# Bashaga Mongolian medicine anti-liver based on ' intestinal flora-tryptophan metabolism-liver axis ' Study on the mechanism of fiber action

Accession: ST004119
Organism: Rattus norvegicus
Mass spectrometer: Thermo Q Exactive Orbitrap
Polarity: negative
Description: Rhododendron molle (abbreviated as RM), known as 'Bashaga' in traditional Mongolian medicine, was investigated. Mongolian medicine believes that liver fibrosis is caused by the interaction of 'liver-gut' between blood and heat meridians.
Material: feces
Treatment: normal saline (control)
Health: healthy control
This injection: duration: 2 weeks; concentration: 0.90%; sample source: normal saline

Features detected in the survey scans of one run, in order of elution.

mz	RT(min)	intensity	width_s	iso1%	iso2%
577.2759	7.12	1.2e5	17	-	-
484.2731	7.12	1.0e5	9	-	-
601.4685	7.12	1.0e5	9	-	-
251.8457	7.12	9.6e4	20	-	-
526.2925	7.12	8.9e4	17	-	-
455.2476	7.12	7.9e4	7	-	-
513.2888	7.12	7.5e4	13	-	-
361.2387	7.12	6.2e4	24	-	-
363.2211	7.12	6.1e4	20	-	-
594.2660	7.12	5.5e4	20	-	-
539.3030	7.12	5.4e4	17	-	-
197.9056	7.12	5.4e4	9	-	-
480.3412	7.12	5.4e4	13	-	-
289.8844	7.12	4.1e4	20	-	-
337.2387	7.12	3.6e4	17	-	-
171.8652	7.12	3.5e4	15	-	-
209.0661	7.12	3.2e4	11	-	-
291.8819	7.12	1.8e4	11	-	-
209.9485	7.15	2.2e5	24	15	17
481.2631	7.15	2.1e5	9	-	-
609.2134	7.15	1.6e5	17	28	-
423.2966	7.15	8.0e4	11	-	-
457.2970	7.15	7.7e4	13	-	-
568.3675	7.15	7.5e4	11	-	-
537.3251	7.15	7.5e4	20	-	-
538.3528	7.15	6.6e4	11	-	-
306.8157	7.15	5.2e4	26	-	-
449.3636	7.15	3.7e4	24	-	-
297.7331	7.15	3.7e4	13	-	-
325.1659	7.15	3.7e4	37	-	-
172.8670	7.15	3.6e4	20	-	-
408.7883	7.15	3.3e4	17	-	-
191.9277	7.15	3.0e4	17	-	-
343.8935	7.15	2.9e4	17	-	-
336.8588	7.19	4.1e5	109	-	-
461.3272	7.19	4.1e5	13	30	-
307.8560	7.19	2.8e5	107	-	-
324.8461	7.19	2.3e5	63	-	-
255.8220	7.19	2.1e5	117	-	-
510.3242	7.19	1.2e5	9	-	-
